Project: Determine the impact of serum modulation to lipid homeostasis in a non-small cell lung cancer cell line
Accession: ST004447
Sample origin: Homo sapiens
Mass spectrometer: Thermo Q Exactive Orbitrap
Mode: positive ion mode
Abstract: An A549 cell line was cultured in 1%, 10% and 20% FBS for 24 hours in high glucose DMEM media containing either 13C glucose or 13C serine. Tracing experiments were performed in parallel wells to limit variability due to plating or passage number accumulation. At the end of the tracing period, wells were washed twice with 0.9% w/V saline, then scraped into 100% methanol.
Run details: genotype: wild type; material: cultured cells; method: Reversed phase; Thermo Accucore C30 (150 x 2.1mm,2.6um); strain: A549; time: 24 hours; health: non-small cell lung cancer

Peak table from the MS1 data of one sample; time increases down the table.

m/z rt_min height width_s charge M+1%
827.616 18.15 2.8e5 19 - -
694.495 18.15 2.6e5 6 - -
439.202 18.15 2.4e5 7 - -
762.411 18.15 2.3e5 40 - -
801.600 18.15 2.1e5 6 - -
324.201 18.15 2.0e5 31 - -
701.409 18.16 1.0e6 7 1 44
814.572 18.16 6.8e5 9 1 43
721.506 18.16 6.1e5 8 - -
825.610 18.16 5.4e5 14 - -
646.581 18.16 5.2e5 5 1 43
795.567 18.16 4.9e5 10 - -
779.583 18.16 4.9e5 8 - -
1000.786 18.16 4.6e5 7 1 68
906.605 18.16 3.6e5 6 1 50
626.522 18.16 2.8e5 5 - -
496.268 18.16 2.5e5 7 - -
930.605 18.16 2.5e5 3 - -
551.307 18.16 2.3e5 4 - -
911.623 18.16 2.3e5 4 - -
804.589 18.16 2.1e5 9 - -
623.309 18.16 2.0e5 43 - -
240.109 18.16 1.8e5 6 - -
704.522 18.17 9.5e5 7 1 50
788.556 18.17 5.3e5 9 - -
744.580 18.17 4.7e5 6 - -
909.616 18.17 3.3e5 6 - -
707.530 18.17 2.8e5 6 - -
777.574 18.17 2.8e5 4 - -
650.643 18.17 1.8e5 5 - -
719.649 18.18 1.1e6 10 1 30
736.527 18.18 6.4e5 6 1 57
714.541 18.18 3.1e5 10 - -
810.501 18.18 2.1e5 3 - -
587.273 18.18 1.4e5 7 - -
701.589 18.19 1.1e6 13 - -
788.519 18.19 8.7e5 6 1 46
698.579 18.19 7.4e5 10 - -
699.582 18.19 7.1e5 10 - -
625.518 18.19 6.7e5 6 - -
